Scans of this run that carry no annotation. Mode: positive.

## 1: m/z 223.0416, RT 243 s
Mass:
98.9464; 130.9759; 148.9888; 150.9998; 169.0157; 190.9813; 196.9574; 207.0142; 208.0174; 208.9936; 210.9925
RelativeIntensity:
11; 39; 14; 10; 16; 84; 14; 73; 15; 100; 16

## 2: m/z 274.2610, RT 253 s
Mass:
70.0322; 88.0458; 102.0615; 106.0574; 148.9902; 191.0671; 219.1224; 230.2307; 256.2512; 257.2534; 274.2603
RelativeIntensity:
4; 10; 3; 7; 3; 4; 2; 4; 28; 3; 100

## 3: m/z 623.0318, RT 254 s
Mass:
125.9657; 269.9237; 287.9342; 289.9315; 290.9155; 291.9263; 309.9409; 311.9348; 329.9482; 331.9433; 333.9400; 351.9522; 353.9471; 373.9574; 393.9636; 395.9590; 411.9767; 413.9710; 415.9667; 455.9823; 457.9788; 475.9892; 477.9853; 478.9840; 540.0042; 541.0079; 558.0154; 623.0314
RelativeIntensity:
4; 5; 5; 9; 5; 5; 4; 4; 5; 12; 5; 9; 5; 5; 25; 5; 4; 15; 15; 22; 6; 24; 38; 4; 100; 11; 32; 94

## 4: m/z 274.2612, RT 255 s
Mass:
70.0317; 88.0445; 102.0625; 106.0583; 117.0423; 191.0736; 230.2275; 235.1511; 256.2503; 274.2603
RelativeIntensity:
2; 10; 4; 8; 2; 2; 2; 3; 20; 100

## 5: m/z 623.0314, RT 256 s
Mass:
125.9664; 269.9229; 287.9352; 289.9307; 290.9148; 291.9268; 311.9370; 329.9476; 331.9453; 333.9388; 349.9559; 351.9516; 353.9480; 373.9557; 391.9676; 393.9631; 395.9588; 413.9704; 415.9669; 455.9825; 457.9782; 475.9893; 477.9850; 478.9805; 540.0037; 541.0068; 558.0151; 623.0312
RelativeIntensity:
5; 6; 6; 9; 5; 4; 5; 6; 12; 5; 4; 10; 7; 5; 4; 25; 5; 18; 15; 22; 7; 26; 42; 4; 100; 11; 34; 95

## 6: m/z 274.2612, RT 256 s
Mass:
88.0451; 106.0579; 117.0439; 256.2499; 274.2610
RelativeIntensity:
9; 11; 4; 23; 100

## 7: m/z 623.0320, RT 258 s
Mass:
125.9658; 269.9240; 274.9182; 287.9351; 289.9308; 290.9155; 291.9272; 311.9365; 329.9487; 331.9432; 333.9394; 349.9561; 351.9512; 353.9473; 373.9551; 393.9637; 395.9608; 413.9713; 415.9672; 455.9825; 457.9772; 475.9897; 477.9856; 478.9832; 540.0039; 541.0067; 558.0151; 623.0317
RelativeIntensity:
5; 5; 4; 5; 8; 5; 5; 4; 5; 13; 4; 4; 10; 5; 5; 28; 4; 16; 15; 21; 7; 24; 38; 4; 100; 10; 34; 97

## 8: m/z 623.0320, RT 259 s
Mass:
125.9658; 269.9232; 274.9191; 287.9361; 289.9306; 290.9159; 291.9271; 309.9406; 329.9486; 331.9433; 333.9398; 351.9513; 353.9463; 373.9558; 393.9640; 395.9593; 413.9710; 415.9666; 455.9823; 457.9787; 475.9898; 477.9851; 478.9852; 540.0036; 541.0057; 558.0152; 559.0178; 623.0312
RelativeIntensity:
4; 5; 4; 5; 10; 5; 5; 4; 5; 15; 4; 10; 6; 4; 28; 4; 17; 17; 21; 7; 24; 38; 4; 100; 10; 32; 4; 85

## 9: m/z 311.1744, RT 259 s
Mass:
108.9993; 111.0168; 130.9760; 135.0206; 153.0321; 163.0884; 181.0291; 181.1027; 191.0854; 192.0889; 209.0994; 210.1019; 237.0986
RelativeIntensity:
4; 20; 6; 4; 26; 4; 4; 5; 13; 3; 100; 15; 11

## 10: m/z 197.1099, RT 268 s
Mass:
70.0326; 72.0488; 72.9033; 98.0312; 98.9466; 100.0469; 112.0017; 112.9648; 116.9590; 124.0861; 126.0516; 132.9337; 134.9729; 141.1158; 148.9431; 148.9907; 150.9471; 152.0871; 153.0429; 154.0510; 169.1120; 180.0823; 197.1096
RelativeIntensity:
33; 10; 7; 63; 33; 11; 5; 7; 11; 55; 10; 14; 5; 11; 6; 6; 12; 7; 24; 100; 18; 7; 20

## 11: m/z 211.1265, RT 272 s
Mass:
70.0322; 72.0112; 86.0658; 92.9905; 98.0308; 109.0474; 110.0316; 112.0011; 114.0652; 116.9824; 126.0523; 138.1033; 139.1076; 140.1174; 150.0441; 153.0465; 154.0511; 155.0548; 155.1325; 167.1328; 183.1292; 184.1363; 194.1025; 211.1263
RelativeIntensity:
100; 6; 22; 8; 69; 8; 7; 15; 35; 5; 7; 70; 6; 5; 5; 16; 74; 11; 10; 5; 25; 6; 15; 47

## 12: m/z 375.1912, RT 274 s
Mass:
126.9957; 130.9762; 148.9890; 154.9937; 179.0331; 195.0648; 211.0618; 302.1215; 319.1254; 343.1640; 344.1680; 358.1870; 359.1910; 360.1866; 375.1909
RelativeIntensity:
3; 4; 3; 4; 7; 4; 21; 6; 11; 59; 15; 98; 20; 5; 100

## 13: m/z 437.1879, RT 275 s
Mass:
130.9757; 303.1072; 358.1828; 375.1966; 397.1743; 398.1782; 415.1824; 416.1882; 437.1854
RelativeIntensity:
8; 4; 7; 4; 100; 31; 20; 6; 92

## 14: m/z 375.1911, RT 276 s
Mass:
154.9937; 179.0327; 195.0655; 211.0618; 287.0993; 302.1216; 319.1246; 343.1636; 344.1669; 345.1658; 358.1872; 359.1916; 360.1894; 375.1912
RelativeIntensity:
3; 12; 4; 17; 3; 6; 8; 63; 14; 4; 100; 19; 5; 78

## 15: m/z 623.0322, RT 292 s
Mass:
125.9661; 269.9239; 287.9358; 289.9315; 290.9159; 291.9276; 311.9359; 329.9472; 331.9440; 333.9387; 351.9516; 353.9472; 373.9576; 391.9679; 393.9630; 395.9592; 413.9700; 415.9667; 455.9828; 457.9784; 475.9905; 477.9857; 478.9825; 540.0043; 541.0063; 558.0148; 559.0157; 623.0314
RelativeIntensity:
5; 6; 5; 9; 5; 4; 5; 4; 14; 4; 10; 5; 5; 4; 25; 5; 16; 14; 20; 7; 24; 38; 4; 100; 10; 34; 4; 88

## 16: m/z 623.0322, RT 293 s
Mass:
125.9660; 269.9248; 287.9351; 289.9313; 290.9153; 291.9271; 311.9367; 329.9492; 331.9449; 349.9545; 351.9509; 352.9361; 353.9477; 373.9579; 391.9686; 393.9633; 395.9588; 413.9709; 415.9667; 455.9830; 457.9774; 475.9904; 477.9848; 478.9837; 540.0039; 541.0068; 558.0149; 623.0312
RelativeIntensity:
5; 5; 4; 8; 5; 5; 3; 4; 14; 4; 11; 3; 5; 5; 4; 25; 5; 16; 14; 21; 8; 26; 38; 4; 100; 10; 33; 94

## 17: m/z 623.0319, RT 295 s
Mass:
125.9655; 269.9227; 287.9352; 289.9309; 290.9153; 291.9262; 329.9471; 331.9439; 333.9401; 349.9554; 351.9510; 352.9377; 353.9474; 373.9574; 391.9682; 393.9632; 395.9603; 413.9707; 415.9667; 455.9828; 457.9779; 475.9899; 477.9862; 478.9823; 540.0038; 541.0051; 558.0152; 623.0313
RelativeIntensity:
5; 7; 6; 8; 6; 6; 5; 14; 4; 4; 11; 4; 6; 7; 4; 27; 5; 16; 14; 22; 6; 24; 40; 5; 100; 11; 34; 89

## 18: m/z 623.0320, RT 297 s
Mass:
125.9658; 269.9240; 287.9358; 289.9306; 290.9154; 291.9277; 309.9422; 311.9376; 329.9483; 331.9434; 333.9396; 351.9508; 352.9359; 353.9478; 373.9573; 393.9637; 395.9595; 411.9763; 413.9706; 415.9660; 455.9835; 457.9787; 475.9899; 477.9857; 540.0040; 541.0063; 558.0147; 623.0312
RelativeIntensity:
4; 5; 4; 8; 6; 5; 4; 4; 4; 16; 5; 11; 4; 5; 5; 27; 4; 4; 18; 14; 22; 7; 26; 38; 100; 11; 33; 88

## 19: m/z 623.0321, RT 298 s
Mass:
125.9658; 269.9227; 287.9368; 289.9309; 290.9158; 291.9259; 309.9416; 329.9471; 331.9439; 333.9395; 351.9517; 353.9472; 371.9600; 373.9574; 391.9663; 393.9630; 395.9593; 413.9702; 415.9674; 455.9829; 457.9790; 475.9891; 477.9851; 478.9819; 540.0040; 541.0070; 558.0139; 623.0313
RelativeIntensity:
4; 5; 5; 7; 5; 5; 4; 5; 14; 6; 10; 5; 4; 5; 4; 27; 4; 17; 14; 22; 7; 24; 41; 4; 100; 11; 32; 97

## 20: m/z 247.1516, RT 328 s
Mass:
70.0318; 98.0310; 98.9469; 103.0256; 107.0319; 120.0541; 124.0614; 148.0634; 150.9532; 154.0509; 165.0916
RelativeIntensity:
6; 17; 7; 7; 6; 31; 100; 26; 8; 22; 7

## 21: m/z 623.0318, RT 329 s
Mass:
125.9659; 247.9170; 269.9229; 287.9356; 289.9309; 290.9152; 291.9262; 311.9383; 329.9477; 331.9440; 333.9399; 351.9500; 353.9467; 373.9570; 393.9636; 395.9590; 413.9697; 415.9661; 416.9554; 455.9823; 457.9787; 475.9886; 477.9851; 478.9850; 540.0035; 541.0073; 558.0145; 623.0319
RelativeIntensity:
4; 4; 5; 5; 7; 5; 6; 4; 5; 16; 4; 9; 5; 5; 26; 5; 16; 14; 4; 20; 7; 25; 39; 4; 100; 10; 36; 96

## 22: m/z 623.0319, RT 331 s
Mass:
125.9653; 269.9239; 274.9189; 287.9354; 289.9304; 290.9149; 291.9263; 311.9360; 329.9465; 331.9437; 333.9378; 349.9544; 351.9500; 353.9467; 373.9568; 391.9688; 393.9634; 395.9611; 413.9709; 415.9667; 455.9827; 457.9792; 475.9898; 477.9856; 540.0037; 541.0071; 558.0153; 623.0316
RelativeIntensity:
5; 6; 4; 5; 9; 7; 5; 4; 5; 13; 4; 3; 9; 5; 5; 3; 24; 5; 14; 15; 20; 7; 24; 39; 100; 9; 33; 88

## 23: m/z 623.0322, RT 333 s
Mass:
125.9656; 269.9249; 287.9360; 289.9312; 290.9167; 291.9284; 311.9355; 329.9485; 331.9440; 333.9400; 349.9561; 351.9511; 353.9453; 373.9552; 391.9681; 393.9634; 395.9589; 413.9698; 415.9659; 455.9826; 457.9778; 475.9893; 477.9857; 540.0034; 541.0063; 558.0145; 559.0204; 623.0314
RelativeIntensity:
5; 5; 5; 9; 6; 5; 5; 4; 14; 4; 4; 11; 5; 4; 4; 28; 5; 15; 15; 24; 8; 26; 39; 100; 11; 35; 4; 98

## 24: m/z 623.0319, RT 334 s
Mass:
125.9656; 269.9237; 287.9346; 289.9310; 290.9154; 291.9274; 311.9368; 329.9460; 331.9433; 333.9409; 349.9553; 351.9519; 353.9469; 373.9554; 391.9673; 393.9634; 395.9590; 413.9709; 415.9661; 455.9826; 457.9799; 475.9898; 477.9851; 478.9855; 540.0037; 541.0075; 558.0150; 623.0322
RelativeIntensity:
4; 5; 5; 9; 5; 5; 4; 4; 15; 4; 4; 10; 6; 5; 4; 26; 4; 16; 15; 20; 7; 25; 40; 5; 100; 10; 32; 90

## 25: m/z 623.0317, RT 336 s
Mass:
125.9661; 269.9244; 274.9206; 287.9354; 289.9303; 290.9156; 291.9272; 311.9372; 329.9480; 331.9432; 333.9412; 351.9507; 353.9483; 373.9582; 393.9637; 395.9612; 413.9707; 415.9653; 455.9832; 457.9783; 475.9890; 477.9853; 478.9822; 540.0039; 541.0082; 558.0148; 559.0176; 623.0316
RelativeIntensity:
5; 5; 4; 4; 9; 6; 5; 4; 6; 13; 5; 9; 5; 6; 27; 5; 16; 13; 19; 7; 22; 38; 4; 100; 11; 33; 4; 96

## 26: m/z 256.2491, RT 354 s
Mass:
74.0262; 88.0444; 93.0374; 102.0630; 116.0829; 130.0980; 256.2495
RelativeIntensity:
6; 18; 4; 16; 4; 7; 100

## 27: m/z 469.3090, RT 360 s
Mass:
203.0864; 212.2201; 469.3092
RelativeIntensity:
3; 4; 100

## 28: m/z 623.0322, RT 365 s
Mass:
125.9659; 269.9243; 274.9191; 287.9353; 289.9327; 290.9159; 291.9267; 329.9489; 331.9437; 351.9520; 352.9378; 353.9472; 373.9579; 393.9639; 395.9599; 411.9750; 413.9724; 415.9657; 455.9833; 457.9805; 475.9900; 477.9859; 478.9872; 540.0043; 541.0065; 558.0140; 559.0164; 623.0314
RelativeIntensity:
4; 5; 4; 6; 10; 6; 5; 4; 16; 11; 4; 6; 6; 28; 5; 4; 16; 13; 22; 8; 23; 42; 5; 100; 12; 36; 4; 96

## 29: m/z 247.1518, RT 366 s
Mass:
83.0300; 107.0329; 120.0543; 124.0612; 148.0626; 154.0508; 165.0937
RelativeIntensity:
4; 13; 8; 100; 16; 7; 6

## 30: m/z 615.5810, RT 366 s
Mass:
167.9826; 172.9592; 289.9279; 393.9683; 455.9785; 477.9898; 540.0051; 558.0217; 612.4097; 612.9188; 613.4104; 615.5792
RelativeIntensity:
16; 14; 18; 15; 17; 33; 69; 29; 17; 14; 19; 100

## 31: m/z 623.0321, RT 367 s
Mass:
125.9656; 269.9236; 274.9173; 287.9350; 289.9319; 290.9152; 311.9360; 329.9478; 331.9448; 333.9389; 351.9509; 353.9474; 373.9573; 391.9683; 393.9638; 395.9580; 413.9713; 415.9663; 455.9829; 457.9780; 475.9889; 477.9857; 478.9786; 540.0038; 541.0070; 558.0159; 559.0164; 623.0317
RelativeIntensity:
5; 4; 4; 4; 9; 5; 4; 4; 14; 4; 10; 5; 5; 4; 25; 4; 16; 13; 20; 8; 28; 37; 4; 100; 9; 30; 4; 83

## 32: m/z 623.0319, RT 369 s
Mass:
125.9665; 245.9214; 269.9236; 274.9188; 287.9366; 289.9317; 291.9266; 311.9376; 329.9465; 331.9438; 333.9400; 349.9539; 351.9502; 353.9468; 373.9549; 393.9636; 395.9592; 413.9716; 415.9666; 455.9823; 457.9803; 475.9891; 477.9849; 478.9832; 540.0044; 541.0086; 558.0142; 623.0319
RelativeIntensity:
4; 4; 5; 4; 4; 7; 5; 5; 4; 15; 4; 4; 11; 6; 5; 28; 4; 14; 16; 24; 8; 24; 41; 4; 100; 10; 28; 84

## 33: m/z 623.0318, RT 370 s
Mass:
269.9239; 287.9351; 289.9300; 290.9149; 291.9279; 311.9356; 329.9484; 331.9446; 351.9499; 353.9474; 373.9545; 391.9653; 393.9629; 395.9608; 413.9704; 415.9659; 455.9823; 457.9778; 475.9898; 477.9854; 540.0035; 541.0047; 558.0151; 623.0309
RelativeIntensity:
5; 4; 8; 5; 5; 4; 6; 12; 9; 7; 4; 4; 24; 5; 15; 13; 22; 8; 24; 37; 100; 9; 34; 97

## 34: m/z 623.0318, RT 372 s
Mass:
125.9660; 269.9244; 274.9189; 287.9355; 289.9311; 290.9150; 291.9262; 311.9374; 329.9495; 331.9445; 333.9415; 349.9536; 351.9514; 353.9478; 373.9591; 391.9666; 393.9637; 413.9710; 415.9654; 455.9828; 457.9780; 475.9898; 477.9852; 478.9833; 540.0037; 541.0060; 558.0150; 623.0317
RelativeIntensity:
4; 6; 3; 5; 7; 5; 5; 6; 5; 15; 5; 4; 10; 5; 6; 4; 26; 16; 14; 22; 7; 25; 38; 5; 100; 8; 37; 90

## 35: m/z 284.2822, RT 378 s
Mass:
88.0450; 95.0557; 100.0465; 102.0627; 242.2353; 284.2827
RelativeIntensity:
7; 4; 3; 12; 3; 100

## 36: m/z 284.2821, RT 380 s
Mass:
83.0547; 85.0683; 88.0453; 90.9445; 95.0560; 102.0632; 130.0999; 135.0935; 284.2820
RelativeIntensity:
6; 4; 16; 4; 7; 13; 4; 4; 100

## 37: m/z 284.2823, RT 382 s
Mass:
83.0542; 88.0444; 102.0617; 112.0871; 116.0803; 149.1088; 284.2823
RelativeIntensity:
6; 5; 13; 4; 6; 4; 100

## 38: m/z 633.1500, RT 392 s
Mass:
181.0672; 184.8717; 185.8708; 200.9318; 214.9536; 284.9991; 356.0631; 357.0641; 633.1506
RelativeIntensity:
2; 2; 2; 2; 3; 2; 3; 3; 100

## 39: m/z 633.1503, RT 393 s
Mass:
104.9647; 184.8714; 223.0478; 225.0302; 286.9959; 299.0540; 329.2362; 355.0660; 356.0655; 357.0594; 358.0592; 361.0115; 633.1498
RelativeIntensity:
1; 1; 2; 1; 3; 2; 1; 1; 1; 4; 1; 1; 100

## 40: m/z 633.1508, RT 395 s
Mass:
184.8686; 196.9761; 223.0495; 225.0423; 268.9784; 285.0017; 286.9924; 300.0536; 329.2320; 330.2358; 356.0688; 357.0632; 358.0623; 519.2574; 631.4524; 633.1498
RelativeIntensity:
1; 1; 2; 2; 1; 1; 2; 1; 7; 1; 3; 4; 1; 1; 1; 100

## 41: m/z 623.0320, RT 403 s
Mass:
247.9173; 269.9222; 287.9368; 289.9317; 290.9169; 291.9279; 311.9372; 329.9497; 331.9440; 333.9395; 351.9522; 352.9363; 353.9445; 371.9615; 373.9562; 393.9636; 395.9624; 413.9705; 415.9673; 416.9499; 455.9830; 457.9790; 475.9892; 477.9850; 540.0040; 541.0056; 558.0157; 623.0316
RelativeIntensity:
4; 7; 4; 9; 4; 5; 4; 6; 18; 4; 9; 4; 6; 4; 7; 23; 4; 17; 16; 4; 22; 7; 25; 42; 100; 9; 34; 92

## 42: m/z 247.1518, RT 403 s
Mass:
83.0306; 107.0312; 120.0545; 124.0609; 125.0653; 148.0634; 165.0915
RelativeIntensity:
5; 10; 4; 100; 7; 34; 9

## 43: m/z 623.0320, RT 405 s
Mass:
125.9642; 247.9178; 248.9652; 269.9239; 274.9196; 287.9349; 289.9306; 290.9146; 291.9268; 309.9398; 311.9354; 331.9429; 351.9525; 353.9465; 391.9658; 393.9633; 395.9622; 413.9724; 415.9677; 455.9818; 457.9768; 475.9885; 477.9849; 478.9889; 540.0038; 541.0078; 558.0147; 623.0316
RelativeIntensity:
4; 5; 4; 6; 4; 4; 8; 5; 4; 4; 4; 12; 9; 4; 5; 23; 5; 15; 14; 22; 6; 21; 42; 4; 98; 10; 29; 100

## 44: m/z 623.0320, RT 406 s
Mass:
125.9653; 269.9237; 287.9349; 289.9318; 290.9136; 329.9481; 331.9444; 349.9578; 351.9512; 353.9451; 373.9596; 391.9727; 393.9631; 395.9613; 411.9762; 413.9705; 415.9681; 455.9833; 457.9792; 475.9895; 477.9842; 478.9875; 540.0031; 541.0070; 558.0157; 623.0321
RelativeIntensity:
4; 5; 5; 9; 5; 5; 12; 4; 11; 6; 5; 4; 25; 4; 4; 15; 13; 20; 6; 21; 41; 5; 100; 10; 36; 99

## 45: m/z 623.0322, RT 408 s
Mass:
125.9655; 269.9237; 287.9358; 289.9312; 290.9153; 291.9288; 309.9422; 311.9361; 329.9484; 331.9424; 333.9384; 351.9531; 353.9476; 373.9560; 391.9691; 393.9644; 395.9602; 413.9723; 415.9676; 455.9821; 457.9789; 475.9892; 477.9854; 478.9841; 540.0031; 541.0060; 558.0146; 623.0314
RelativeIntensity:
5; 4; 6; 9; 6; 4; 4; 4; 4; 13; 4; 10; 5; 6; 5; 22; 5; 14; 13; 17; 6; 21; 43; 4; 95; 10; 34; 100

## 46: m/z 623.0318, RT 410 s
Mass:
125.9650; 245.9226; 269.9238; 287.9361; 289.9328; 291.9256; 331.9453; 333.9412; 351.9517; 353.9461; 371.9614; 373.9562; 393.9652; 395.9622; 413.9684; 415.9663; 455.9835; 457.9780; 475.9899; 477.9857; 478.9828; 540.0040; 541.0045; 558.0178; 623.0309
RelativeIntensity:
4; 3; 6; 5; 8; 7; 12; 5; 7; 6; 4; 4; 22; 4; 9; 13; 20; 6; 24; 39; 4; 100; 9; 26; 91

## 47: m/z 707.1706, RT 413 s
Mass:
158.9422; 184.8669; 196.9737; 214.9510; 223.0439; 224.0479; 283.0406; 285.9940; 299.0472; 301.0475; 355.0675; 356.0695; 357.0606; 358.0609; 372.0908; 373.0866; 495.2562; 496.2698; 551.3255; 607.3892; 663.4506; 707.1701
RelativeIntensity:
1; 2; 1; 1; 1; 1; 1; 1; 1; 1; 1; 1; 2; 1; 1; 1; 2; 1; 3; 2; 1; 100

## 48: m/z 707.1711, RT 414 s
Mass:
184.8708; 200.9329; 214.9475; 240.9498; 284.9979; 286.9953; 299.0519; 301.0499; 346.7775; 355.0606; 356.0576; 357.0616; 358.0633; 359.0198; 360.0177; 361.0176; 431.0940; 439.1955; 495.2633; 551.3180; 607.3911; 663.4536; 705.3785; 705.5317; 707.1703
RelativeIntensity:
1; 1; 1; 1; 1; 1; 2; 1; 1; 1; 1; 2; 1; 1; 1; 1; 1; 1; 1; 1; 1; 1; 1; 1; 100

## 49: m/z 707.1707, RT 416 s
Mass:
64.9445; 184.8683; 223.0483; 254.9637; 301.0463; 356.0578; 357.0608; 495.2632; 519.2568; 551.3232; 607.3911; 608.4034; 663.4600; 664.4580; 705.3990; 705.4778; 707.1696
RelativeIntensity:
3; 4; 2; 2; 3; 1; 4; 5; 2; 8; 4; 2; 4; 1; 2; 1; 100

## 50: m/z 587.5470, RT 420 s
Mass:
132.9645; 184.8727; 185.8703; 228.9711; 346.7780; 519.2577; 520.2621; 521.2719; 558.0099; 585.4540; 585.5344; 587.5481
RelativeIntensity:
2; 5; 2; 2; 2; 28; 12; 1; 2; 3; 2; 100

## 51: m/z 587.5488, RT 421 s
Mass:
104.9631; 158.9416; 172.9586; 184.8692; 186.9767; 214.9481; 346.7758; 413.9801; 497.2880; 519.2582; 520.2590; 521.2589; 584.3837; 585.4340; 585.5282; 587.5486
RelativeIntensity:
2; 1; 2; 4; 2; 1; 2; 2; 1; 35; 13; 2; 2; 5; 2; 100

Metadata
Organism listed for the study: Skin microbe isolates
Acquired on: impact HD
Study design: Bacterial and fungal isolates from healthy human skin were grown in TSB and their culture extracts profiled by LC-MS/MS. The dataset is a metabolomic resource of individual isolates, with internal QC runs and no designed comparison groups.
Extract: SPE HLB, 100% MeOH elution
Medium: TSB
Material: culture extract of skin isolate
Setting: human skin isolate
Project: Human Skin Microbiome Isolates
Accession: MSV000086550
